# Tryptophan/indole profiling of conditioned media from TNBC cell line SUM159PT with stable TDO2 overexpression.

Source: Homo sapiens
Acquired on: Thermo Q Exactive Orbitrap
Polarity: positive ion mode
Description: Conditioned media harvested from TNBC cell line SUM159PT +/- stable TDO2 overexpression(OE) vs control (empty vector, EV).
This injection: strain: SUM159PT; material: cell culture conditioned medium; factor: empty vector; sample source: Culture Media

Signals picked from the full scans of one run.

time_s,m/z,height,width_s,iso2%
233,109.515,6.0e4,4,-
233,70.991,5.8e4,8,-
233,145.170,4.2e4,6,-
234,92.037,6.6e4,7,-
234,151.950,6.6e4,4,-
234,239.888,6.1e4,5,-
234,183.981,5.0e4,2,-
234,84.057,5.1e5,11,-
234,307.964,6.8e4,8,-
234,114.960,5.2e4,3,-
234,117.523,4.8e4,2,-
234,158.993,6.8e4,6,-
234,313.907,6.3e4,9,-
234,152.036,5.3e4,12,-
235,99.512,5.4e5,2,-
235,156.997,6.3e4,2,-
235,95.047,4.2e4,5,-
236,184.013,4.0e4,2,-
236,195.122,3.2e4,4,-
236,112.023,8.7e4,8,-
236,165.067,5.9e4,13,-
236,134.045,5.7e4,4,-
237,117.028,3.3e5,3,-
237,154.984,3.1e5,15,-
237,94.547,2.4e5,16,-
237,140.011,1.6e5,13,-
237,132.003,1.2e5,23,-
237,102.037,8.6e4,7,-
237,153.033,7.5e4,11,-
237,209.120,7.4e4,10,-
237,172.038,6.2e4,12,-
237,150.988,5.8e4,4,-
237,109.026,5.8e4,6,-
237,391.283,4.4e4,2,-
237,139.050,1.2e5,14,-
237,189.979,9.6e4,16,-
237,126.536,6.3e4,10,-
237,136.022,5.9e4,18,-
237,130.035,5.5e4,6,-
237,190.967,5.2e4,8,-
237,83.517,4.5e4,3,-
237,78.500,3.3e4,3,-
237,132.102,1.7e5,11,-
237,191.978,5.2e4,11,-
237,256.915,4.8e4,3,-
238,154.984,4.6e5,7,-
238,111.024,2.6e5,10,-
238,194.096,2.5e5,10,-
238,120.025,2.0e5,2,-
238,98.508,1.5e5,3,-
238,113.959,1.2e5,6,-
238,227.010,7.4e4,7,-
238,113.518,7.1e4,5,-
238,192.061,7.0e4,14,-
238,69.495,6.3e4,4,-
238,174.034,4.9e4,8,-
238,275.959,3.9e4,4,-
238,124.978,3.6e4,2,-
238,99.513,4.7e5,3,-
238,127.023,5.7e4,7,-
238,120.025,4.9e4,3,-
238,331.915,4.2e4,7,-
239,94.545,3.7e5,18,-
239,98.984,3.1e5,21,-
239,72.937,1.7e5,4,-
239,182.993,9.0e4,3,-
239,159.006,6.7e4,19,-
239,100.112,5.2e4,6,-
239,193.977,4.3e4,3,-
239,164.136,3.1e4,4,-
239,172.990,5.5e4,2,-
239,109.026,5.0e4,2,-
239,238.462,4.9e4,2,-
239,103.037,4.7e4,8,-
239,100.039,3.8e4,3,-
239,113.517,1.0e5,5,-
239,87.509,4.1e4,2,-
239,141.951,3.9e4,2,-
240,89.002,6.8e4,5,-
240,92.522,5.9e4,9,-
240,104.070,5.2e4,9,-
240,77.042,4.0e4,5,-
240,156.984,4.4e4,3,-
240,104.008,4.2e4,5,-
240,182.993,8.0e4,2,-
240,151.950,5.7e4,4,-
240,94.065,5.0e4,6,-
240,85.067,4.7e4,9,-
240,94.502,3.9e4,3,-
240,142.967,3.8e4,4,-
240,195.100,3.7e4,4,-
240,103.131,3.3e4,2,-
241,70.013,1.6e5,7,-
241,120.065,3.3e4,1,-
241,91.504,4.3e5,2,-
241,98.515,2.9e5,2,-
241,156.994,1.4e5,2,-
241,155.000,9.0e4,4,-
241,138.991,1.2e5,5,-
241,228.985,5.3e4,2,-
